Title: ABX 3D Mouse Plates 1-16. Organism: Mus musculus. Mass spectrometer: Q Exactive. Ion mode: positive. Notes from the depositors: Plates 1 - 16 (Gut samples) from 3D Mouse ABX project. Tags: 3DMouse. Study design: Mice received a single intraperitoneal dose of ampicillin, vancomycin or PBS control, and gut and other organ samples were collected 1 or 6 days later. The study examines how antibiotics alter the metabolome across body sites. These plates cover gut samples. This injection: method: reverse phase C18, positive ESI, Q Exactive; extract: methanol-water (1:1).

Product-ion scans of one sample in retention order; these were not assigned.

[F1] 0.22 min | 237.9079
intense: [169.986 195.003]
moderate: [84.081 164.930 176.993 210.023]
faint: [84.960 184.043 237.909]

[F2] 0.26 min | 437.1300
intense: [169.986 437.127]
moderate: [185.960]
faint: [96.922 104.107 112.896 147.113 159.027 170.032 180.904 201.934 290.962 339.006 406.047]

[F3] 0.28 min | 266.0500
intense: [134.033]
moderate: [150.007]
faint: [266.053]

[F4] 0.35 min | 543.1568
intense: [159.028]
moderate: [275.075 291.069]

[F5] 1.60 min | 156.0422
intense: [156.042]
moderate: [53.940 72.937 74.097 90.948 113.964 130.063 131.974]
faint: [63.050 73.002 86.097 96.969 102.948 105.955 108.959 115.964 123.966 126.955 127.087 132.959 133.951 144.966 151.961]

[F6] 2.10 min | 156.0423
intense: [156.042]
moderate: [72.937 74.097 90.948 113.964 130.063 131.974]
faint: [53.940 108.959 115.964 123.966 126.955 132.959 133.950 133.975 144.967 151.961]

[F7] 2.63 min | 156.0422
intense: [72.937 113.964 131.974 156.042]
moderate: [74.097 90.948 108.958 130.063]
faint: [53.940 73.938 115.964 126.956 144.967]

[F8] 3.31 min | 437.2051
intense: [437.202]
moderate: [70.066 72.081 86.097 110.071]
faint: [120.081 229.165 249.302]

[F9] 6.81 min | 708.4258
intense: [333.152]
moderate: [332.145 334.156]

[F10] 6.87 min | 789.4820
intense: [317.179]
moderate: [335.190 391.216]
faint: [318.182]

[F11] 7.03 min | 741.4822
intense: [311.189]
moderate: [293.179 329.201 367.216 413.222]
faint: [312.193]

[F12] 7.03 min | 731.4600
intense: [311.190]
moderate: [293.178 329.200 367.216 403.195]
faint: [312.194 585.360]

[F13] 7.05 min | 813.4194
intense: [393.105 437.132 467.142]
moderate: [311.190 411.114 419.122 429.125 468.139]
faint: [56.965 101.961 149.052 160.842 192.911 208.110 293.180 297.012 394.105 395.120 409.099 469.125 487.137 794.934]

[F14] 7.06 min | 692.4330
intense: [308.143 309.151 327.163]
moderate: [151.977 256.076 269.085 306.128 307.137 382.181]
faint: [51.925 55.935 90.948 113.977 270.089 310.155 326.155 328.164 355.264 392.186 470.521 561.260]

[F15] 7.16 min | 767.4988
intense: [311.190 319.195 337.205]
moderate: [293.180 393.234]
faint: [162.814 180.820 196.769 221.207 320.199 338.210 367.218 439.233 509.161]

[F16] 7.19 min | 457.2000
intense: [383.168]
moderate: [90.948 108.959 165.000 165.972 166.979 213.038]
faint: [55.935 72.938 91.055 138.984 149.005 150.984 175.021 183.982 189.037 192.995 213.020 227.053 267.082 335.147 381.153 383.212 384.170 457.205]

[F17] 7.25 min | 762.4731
intense: [335.167]
moderate: [334.159 336.170]
faint: [333.149 337.274 378.186]

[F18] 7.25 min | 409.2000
intense: [335.167]
moderate: [333.152 336.170]
faint: [255.067 331.136 409.204]

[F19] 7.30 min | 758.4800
intense: [331.173]
moderate: [330.165 332.175 404.202]
faint: [374.191 405.206]

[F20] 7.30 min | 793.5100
intense: [319.195 337.205]
moderate: [393.232]
faint: [320.198 338.208 439.239]

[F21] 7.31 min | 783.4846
intense: [319.195 337.205]
moderate: [393.232 429.208]
faint: [320.199 338.209 394.236]

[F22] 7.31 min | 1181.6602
intense: [331.173]
moderate: [335.168 435.094 437.109]
faint: [307.809 332.177 333.151 357.195 382.054 472.340 535.142 709.353]

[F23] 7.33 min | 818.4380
intense: [325.212]
moderate: [62.982 88.998 428.161 818.439]
faint: [326.215 452.164]

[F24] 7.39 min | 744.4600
intense: [335.167]
moderate: [334.160 336.170]
faint: [333.151]

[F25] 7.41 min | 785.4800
intense: [319.195 337.205]
moderate: [320.196 338.208 393.231 394.235 637.390 638.391]
faint: [144.940 164.087 276.783 338.721]

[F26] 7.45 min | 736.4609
intense: [335.167]
moderate: [308.144 334.160]
faint: [256.076 311.258 336.171 337.274 379.360 382.181]

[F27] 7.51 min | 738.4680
intense: [335.167]
moderate: [334.160 336.171]
faint: [333.153]

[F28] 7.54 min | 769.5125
intense: [319.195 337.205]
moderate: [313.205 331.217 338.210 393.231]
faint: [320.199]

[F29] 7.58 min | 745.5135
intense: [313.205]
moderate: [295.194 331.216 369.232 387.243 415.238]

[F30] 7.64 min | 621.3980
intense: [285.131 621.399]
moderate: [337.275]
faint: [81.070 164.068 168.057 197.802 200.855 201.121 244.913 250.988 293.689 333.874]

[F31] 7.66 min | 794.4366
intense: [319.195 325.210 337.205]
moderate: [88.997 301.212 320.198 338.209 393.233 428.162 794.436]
faint: [62.982 141.020 162.065 165.183 394.235 404.162 542.792 572.834 627.814 639.970]

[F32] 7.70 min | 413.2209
intense: [231.016 245.032 259.048 356.197 413.221]
moderate: [116.984 131.000 143.000 145.016 157.016 166.985 167.037 169.016 171.032 174.990 181.052 185.011 189.006 195.068 203.022 205.000 209.084 217.036 241.036 273.063 287.078 336.169 338.185]

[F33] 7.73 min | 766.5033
intense: [336.174]
moderate: [238.066 252.081 256.076 334.158 335.166 337.182 339.290 354.185 355.193 410.212]
faint: [55.935 69.070 72.937 81.070 83.086 90.948 95.086 129.971 151.977 266.096 269.084 270.091 307.136 332.143 340.293 411.218]

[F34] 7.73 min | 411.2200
intense: [335.167 337.182 355.194]
moderate: [333.151 336.172 411.218]
faint: [72.937 90.948 146.974 255.067 256.076 257.083 334.155 338.185 353.178 356.197 378.209]

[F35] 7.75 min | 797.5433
intense: [339.221]
moderate: [321.210 395.248 441.253]
faint: [340.225 357.232]

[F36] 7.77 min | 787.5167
intense: [339.221]
moderate: [321.210 395.248]
faint: [340.225 431.224]

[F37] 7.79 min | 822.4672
intense: [327.227]
moderate: [88.998 328.231 430.177 822.467]
faint: [62.982 325.211 339.292 733.401]

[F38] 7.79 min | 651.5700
intense: [117.037]
moderate: [95.016 99.026 135.047]
faint: [96.995]

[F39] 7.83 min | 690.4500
intense: [335.167 336.175]
moderate: [256.079 334.159 337.181 355.194 410.214]
faint: [65.904 91.931 129.971 131.987 151.977 166.835 182.088 224.267 238.066 333.149 354.187 458.748]

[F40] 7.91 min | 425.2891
intense: [425.285]
moderate: [161.029 333.278]
faint: [105.034 112.967 278.733 371.309 399.475]

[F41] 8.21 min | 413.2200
intense: [231.016 245.032 259.048 413.222]
moderate: [131.000 145.016 157.016 166.985 167.037 169.016 171.031 181.053 189.006 195.068 205.001 209.083 217.037 223.100 237.115 273.063 287.080 338.186 356.198]
faint: [174.991 203.021 233.032 265.912 411.204]

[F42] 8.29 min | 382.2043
intense: [176.986 187.006 191.001 205.016]
moderate: [144.995 172.991 174.990 189.007 190.009 197.064 201.022 219.033 339.164 340.189 341.179]
faint: [53.914 65.010 103.036 132.996 160.990 173.028 185.012 203.022 338.175]

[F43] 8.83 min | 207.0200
intense: [115.964]
moderate: [133.975 184.002]
faint: [116.972 156.991 165.991]

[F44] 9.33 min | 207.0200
intense: [115.964]
moderate: [133.975 184.001]
faint: [113.964 116.973 156.991 165.114 165.991]

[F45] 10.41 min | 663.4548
intense: [439.204 495.265]
moderate: [57.071 327.078 383.144 551.328 607.394]
faint: [132.170 277.761 305.972 450.076 663.457]

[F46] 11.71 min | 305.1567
intense: [305.157]
moderate: [90.977]
faint: [64.978 118.839 123.120]

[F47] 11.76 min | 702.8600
intense: [226.952]
moderate: [90.977 158.964 362.929]
faint: [294.940]

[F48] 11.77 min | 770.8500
intense: [90.977 158.964 226.952]
moderate: [362.927]
faint: [430.914]

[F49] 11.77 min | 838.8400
intense: [226.952]
moderate: [90.977 158.964 362.927 430.914]

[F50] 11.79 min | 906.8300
intense: [226.952]
moderate: [90.977 158.964 362.927 430.915]

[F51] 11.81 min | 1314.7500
intense: [226.952]
moderate: [90.977 158.964 362.927]
faint: [430.913]

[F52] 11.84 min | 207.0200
intense: [115.964]
moderate: [133.975 184.002]
faint: [116.972 156.991 165.991]
